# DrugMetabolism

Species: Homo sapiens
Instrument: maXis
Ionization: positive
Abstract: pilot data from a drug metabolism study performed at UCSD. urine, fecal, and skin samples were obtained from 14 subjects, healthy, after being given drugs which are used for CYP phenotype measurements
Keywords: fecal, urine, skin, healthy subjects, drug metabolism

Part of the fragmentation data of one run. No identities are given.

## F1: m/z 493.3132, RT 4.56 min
LARGE, > 10 %: 151.010 169.014 223.889 224.088 255.045 299.197 318.787 349.083 367.266 434.172 454.826 491.305 491.350 493.314. SMALL, ≤ 10 %: 172.876 326.816 373.243 393.199.

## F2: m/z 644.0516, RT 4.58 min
LARGE, > 10 %: 161.058 223.885 231.176 279.099 308.764 321.241 331.871 349.903 371.167 456.975 461.145 464.838 562.329 580.612 585.010 585.367 604.669 642.316.

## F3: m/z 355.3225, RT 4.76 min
LARGE, > 10 %: 275.237 313.287 331.302 332.302 333.319 353.279 355.320. SMALL, ≤ 10 %: 80.946 97.104 107.975 131.090 163.111 171.114 226.953 296.288 326.181 336.314 340.295.

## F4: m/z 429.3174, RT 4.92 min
LARGE, > 10 %: 158.959 216.924 397.163 413.277 429.319. SMALL, ≤ 10 %: 129.070 292.241 333.884 343.265 346.225 367.255 375.323 391.157 391.283.

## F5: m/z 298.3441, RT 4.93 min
LARGE, > 10 %: 123.120 135.118 137.132 264.229 285.196 298.343. SMALL, ≤ 10 %: 95.085 161.131 163.108 184.896 213.184 237.225 239.194 239.246 245.219 253.251 263.231 281.256.

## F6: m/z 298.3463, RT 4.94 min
LARGE, > 10 %: 298.347. SMALL, ≤ 10 %: 85.100 107.083 111.081 123.117 125.092 135.121 139.147 149.134 156.147 179.141 229.071 246.222 257.253 263.168 263.238 274.899 296.347.

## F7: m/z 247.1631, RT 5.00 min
LARGE, > 10 %: 124.086 185.125 189.114 212.143 221.147. SMALL, ≤ 10 %: 194.133 247.166.

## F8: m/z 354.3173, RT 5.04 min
LARGE, > 10 %: 77.005 95.015 131.087 147.081 313.287 315.297 331.303 349.311 354.319. SMALL, ≤ 10 %: 75.026 126.132 133.097 165.093 200.950 221.221 225.075 270.862 275.246.

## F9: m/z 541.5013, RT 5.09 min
LARGE, > 10 %: 541.504. SMALL, ≤ 10 %: 119.057 226.962 229.079 249.041 249.178 273.181 284.293 380.279 388.710 471.038 471.131 472.323 485.122 503.356 509.369 519.620 524.491.

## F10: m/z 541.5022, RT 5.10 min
LARGE, > 10 %: 453.266 485.120 541.501. SMALL, ≤ 10 %: 138.886 178.879 217.159 256.258 260.932 290.178 295.276 304.120 313.287 398.013 417.304 426.363 508.354 523.500 539.259.

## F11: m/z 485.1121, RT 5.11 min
LARGE, > 10 %: 171.137 281.251 299.268 431.344 485.116. SMALL, ≤ 10 %: 141.123 153.128 155.105 172.138 199.009 263.231 294.364 299.075 300.833 305.279 467.381 482.177 483.167.

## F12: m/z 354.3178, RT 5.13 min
LARGE, > 10 %: 107.052 113.069 121.068 127.094 136.123 147.078 155.126 243.211 297.949 313.293 314.297 331.299 332.307 354.318. SMALL, ≤ 10 %: 98.102 145.104 338.330 351.895.

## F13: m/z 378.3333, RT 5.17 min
LARGE, > 10 %: 378.329. SMALL, ≤ 10 %: 82.942 113.059 114.070 205.992 333.293.

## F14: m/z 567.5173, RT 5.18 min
LARGE, > 10 %: 281.290 299.304 309.328 310.307 347.288 533.112 550.523 565.516 565.559 567.517. SMALL, ≤ 10 %: 219.206 254.792 283.282 383.205 401.165 478.218 533.385 549.524.

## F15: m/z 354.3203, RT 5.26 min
LARGE, > 10 %: 97.097 117.071 223.204 268.273 314.288 323.198 331.302 349.312 352.290 354.321. SMALL, ≤ 10 %: 101.032 112.039 113.078 135.083 199.155 244.225 313.293 333.153.

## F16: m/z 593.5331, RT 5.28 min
LARGE, > 10 %: 323.242 575.521 576.519 593.528. SMALL, ≤ 10 %: 95.017 185.132 190.058 201.163 241.161 279.225 295.203 357.234 533.316 537.365 546.417 563.340 580.374 590.433.

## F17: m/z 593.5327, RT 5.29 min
LARGE, > 10 %: 264.241 361.181 435.117 451.061 533.329 558.311 575.533 590.433 593.535. SMALL, ≤ 10 %: 189.054 245.223 325.250 326.210 407.208 469.312 520.075 532.910 554.432.

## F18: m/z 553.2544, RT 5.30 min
LARGE, > 10 %: 201.085 277.210 305.166 311.298 394.333 409.361 434.253 486.084 486.806 489.248 497.230 513.289 517.745 531.226 550.633 551.553 551.637 553.258.

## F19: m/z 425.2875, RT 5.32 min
LARGE, > 10 %: 363.304 425.289. SMALL, ≤ 10 %: 82.944 123.117 128.949 155.958 184.130 189.945 254.811 275.218 365.330 377.339 387.315 387.346 405.333 423.255.

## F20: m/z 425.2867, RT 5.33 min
LARGE, > 10 %: 90.982 147.116 149.045 188.015 202.814 219.136 234.983 258.820 293.137 302.175 311.288 355.285 359.335 376.429 383.274 387.329 422.352 423.326.

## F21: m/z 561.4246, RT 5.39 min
LARGE, > 10 %: 80.947 278.804 281.151 281.299 327.333 338.235 340.255 345.189 346.967 356.099 390.992 414.748 458.302 487.355 496.276 507.364 559.389 559.513.

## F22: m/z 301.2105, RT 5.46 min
LARGE, > 10 %: 109.105 258.250 259.254 276.266 299.343 301.213. SMALL, ≤ 10 %: 96.085 124.119 126.135 139.002 209.188 253.177 257.227 257.249 298.344 299.168 299.190 299.272.

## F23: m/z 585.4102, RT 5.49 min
LARGE, > 10 %: 97.099 209.118 235.075 252.145 279.240 281.082 295.207 299.257 300.131 321.130 328.229 361.236 362.229 493.201 507.290 550.245 582.547 583.417.

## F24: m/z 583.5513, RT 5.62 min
LARGE, > 10 %: 181.080 272.835 300.134 305.161 315.215 347.036 349.300 361.233 505.281 543.276 547.130 551.321 558.333 562.446 567.394 581.413 581.461 583.545.

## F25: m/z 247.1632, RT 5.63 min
LARGE, > 10 %: 124.087 166.119 186.981. SMALL, ≤ 10 %: 125.086 189.107 190.000 210.995 230.887 241.935.

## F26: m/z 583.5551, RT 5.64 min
LARGE, > 10 %: 89.058 176.153 204.147 222.095 222.863 222.972 223.089 245.025 255.083 285.198 307.185 310.121 382.318 544.333 563.478 566.337 581.368 581.602.

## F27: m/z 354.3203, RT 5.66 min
LARGE, > 10 %: 95.013 101.048 103.057 111.105 113.078 127.093 267.249 295.276 313.292 330.927 331.302 332.303. SMALL, ≤ 10 %: 77.009 145.104 219.012 245.059 295.097 349.307.

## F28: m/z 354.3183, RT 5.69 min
LARGE, > 10 %: 77.005 95.015 117.068 289.165 295.274 313.291 314.298 331.303 332.306 354.320. SMALL, ≤ 10 %: 91.072 100.062 129.070 131.092 148.094 279.239 312.967 333.291.

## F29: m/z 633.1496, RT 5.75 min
LARGE, > 10 %: 633.148. SMALL, ≤ 10 %: 223.066 225.063 226.056 297.083 298.081 299.076 301.062 335.219 351.217 355.061 356.068 357.070 360.024 371.096 373.100 374.099 447.118.

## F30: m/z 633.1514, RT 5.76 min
LARGE, > 10 %: 633.151. SMALL, ≤ 10 %: 223.061 225.059 299.061 301.063 331.095 355.069 356.077 357.061 371.099 372.104 373.095 374.099 375.104 447.121 615.458 631.445 631.489.

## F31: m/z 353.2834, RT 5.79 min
LARGE, > 10 %: 313.289 353.280. SMALL, ≤ 10 %: 85.099 113.079 132.092 133.103 175.112 182.990 233.188 295.275 295.297 317.284 331.297 334.113 334.288 337.312 349.313.

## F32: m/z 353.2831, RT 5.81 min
LARGE, > 10 %: 353.283. SMALL, ≤ 10 %: 85.043 99.059 113.076 123.042 135.081 143.088 181.083 190.903 195.098 240.200 251.269 295.282 314.293 327.982 331.304 351.128 351.235.

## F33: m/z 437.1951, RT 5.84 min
LARGE, > 10 %: 95.087 212.996 437.191. SMALL, ≤ 10 %: 82.945 90.975 121.096 162.902 178.135 195.140 207.093 209.077 271.200 301.217 337.158 351.169 378.366 429.343 435.229.

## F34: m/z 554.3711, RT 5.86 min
LARGE, > 10 %: 101.071 512.422 516.449 533.465 551.632 552.631 554.372. SMALL, ≤ 10 %: 138.135 257.191 265.211 285.197 385.187 412.329 494.344 520.349 524.183 535.476 551.271.

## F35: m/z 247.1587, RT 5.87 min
LARGE, > 10 %: 124.086. SMALL, ≤ 10 %: 146.052 148.082 165.110 176.854 189.088 203.102 204.867 206.137 215.068 230.139 244.024.

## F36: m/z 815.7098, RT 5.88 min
LARGE, > 10 %: 129.939 184.070 185.075 219.131 290.826 376.223 589.626 614.719 617.481 812.620 813.617 815.699. SMALL, ≤ 10 %: 124.998 196.862 223.880 309.901 769.202 812.926.

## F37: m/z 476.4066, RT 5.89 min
LARGE, > 10 %: 138.905 145.904 177.930 236.214 331.783 347.997 358.803 363.165 476.412. SMALL, ≤ 10 %: 80.947 90.978 184.883 283.085 317.275 335.093 442.383 473.407 474.402.

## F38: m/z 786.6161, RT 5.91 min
LARGE, > 10 %: 184.073 185.075 186.073 784.188 786.610. SMALL, ≤ 10 %: 124.088 256.826 309.876 355.283 392.208 399.265 477.382 534.993 612.335 618.491 641.485 733.108 783.193.

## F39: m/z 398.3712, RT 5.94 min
LARGE, > 10 %: 303.303 338.340 339.345. SMALL, ≤ 10 %: 83.085 123.139 149.131 155.139 193.192 199.207 207.209 213.218 223.857 282.278 297.332 321.312 322.315 361.355 382.314.

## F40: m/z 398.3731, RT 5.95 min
LARGE, > 10 %: 321.316 338.342 339.343. SMALL, ≤ 10 %: 111.115 142.119 191.177 205.193 303.304 322.316 338.106 379.310.

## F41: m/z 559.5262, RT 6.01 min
LARGE, > 10 %: 90.978 175.144 192.080 219.057 268.931 279.133 279.305 294.905 325.204 395.170 407.832 425.344 453.726 497.324 497.378 539.407 539.460 540.400.

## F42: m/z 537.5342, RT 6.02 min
LARGE, > 10 %: 281.293 282.278 283.280 299.308 447.771 537.540. SMALL, ≤ 10 %: 184.888 256.265 285.299 300.320 318.785 321.044 352.843 355.927 359.023 426.799 498.365 534.837.

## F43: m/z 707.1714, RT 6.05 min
LARGE, > 10 %: 707.171. SMALL, ≤ 10 %: 188.968 301.057 310.130 339.184 357.237 362.847 371.103 428.085 465.947 502.843 527.014 536.940 581.487 624.634 644.020 650.314 705.315.

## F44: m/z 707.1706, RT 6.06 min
LARGE, > 10 %: 707.171. SMALL, ≤ 10 %: 224.064 291.936 299.072 356.069 357.063 358.068 367.791 371.097 372.102 374.097 429.092 430.094 431.085 432.078 445.120 451.312 647.461.

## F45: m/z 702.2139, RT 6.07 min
LARGE, > 10 %: 207.030 223.062 281.053 285.008 297.080 299.060 341.017 355.074 356.069 371.099 372.075 372.099 373.104 429.089 430.089 445.127 447.123 519.156.

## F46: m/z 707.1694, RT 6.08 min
LARGE, > 10 %: 707.170. SMALL, ≤ 10 %: 223.062 227.030 270.938 299.062 303.076 355.072 356.070 357.071 358.075 371.099 372.106 373.100 445.121 446.111 446.139 462.729 692.099.

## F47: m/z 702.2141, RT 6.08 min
LARGE, > 10 %: 149.044 167.052 223.063 285.005 297.082 299.063 300.079 341.020 355.070 356.066 357.066 359.029 371.101 372.097 429.086 430.088 431.089 445.130.

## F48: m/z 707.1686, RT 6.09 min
LARGE, > 10 %: 707.170. SMALL, ≤ 10 %: 80.950 236.895 267.124 308.808 355.070 356.075 357.072 361.030 372.101 373.092 431.086 439.190 447.121 520.637 632.951 644.019 703.989.

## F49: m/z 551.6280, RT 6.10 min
LARGE, > 10 %: 197.077 197.228 240.963 256.976 273.063 282.251 285.154 287.979 296.273 299.297 329.003 353.268 386.896 507.452 509.336 513.814 542.360 551.633.

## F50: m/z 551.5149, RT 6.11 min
LARGE, > 10 %: 80.951 184.891 218.916 280.258 282.270 283.278 284.807 285.850 298.340 332.977 356.063 384.969 393.308 435.451 497.444 502.458 548.724 551.509.

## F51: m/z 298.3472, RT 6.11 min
LARGE, > 10 %: 298.346. SMALL, ≤ 10 %: 80.951 253.169 255.160 258.264 282.287 283.110.

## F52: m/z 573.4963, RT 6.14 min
LARGE, > 10 %: 80.949 82.945 108.970 117.964 256.822 268.980 287.222 375.315 425.324 477.128 514.324 571.385 571.423 573.501. SMALL, ≤ 10 %: 163.905 328.221 349.299 384.758.

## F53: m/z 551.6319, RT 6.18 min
LARGE, > 10 %: 90.977 129.985 145.998 162.131 190.899 219.138 241.075 268.306 282.287 295.273 319.219 379.137 384.910 393.221 487.980 513.381 536.504 551.634.

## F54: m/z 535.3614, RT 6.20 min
LARGE, > 10 %: 281.294 282.278 283.278 299.304. SMALL, ≤ 10 %: 300.307 499.362.

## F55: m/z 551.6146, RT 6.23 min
LARGE, > 10 %: 167.072 193.176 282.305 283.265 295.267 298.344 299.309 309.094 368.922 383.104 411.965 429.769 460.851 471.807 498.339 517.457 549.044 549.224.

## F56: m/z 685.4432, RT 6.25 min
LARGE, > 10 %: 148.979 184.892 333.126 342.766 371.104 442.744 453.777 591.936 614.478 683.403 683.504 685.442. SMALL, ≤ 10 %: 235.907 343.775 345.048 381.304 437.197 683.359.

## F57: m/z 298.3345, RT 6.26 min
LARGE, > 10 %: 80.948 178.869 185.883 187.150 236.214 238.966.

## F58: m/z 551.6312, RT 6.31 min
LARGE, > 10 %: 188.960 190.902 207.897 256.967 296.256 510.874 526.755 548.425 551.630. SMALL, ≤ 10 %: 151.150 214.016 232.255 391.797 437.272 490.770 510.403 548.302 549.087.

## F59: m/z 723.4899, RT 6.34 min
LARGE, > 10 %: 663.456 664.466 685.435 686.438. SMALL, ≤ 10 %: 196.863 201.774 228.047 365.945 383.139 385.882 482.741 493.276 517.914 552.352 607.386 608.401 687.438 688.458.

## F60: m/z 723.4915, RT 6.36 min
LARGE, > 10 %: 495.260 663.455 664.464 685.436 686.441 687.447. SMALL, ≤ 10 %: 384.143 551.333 552.333 607.392 608.410 685.323.
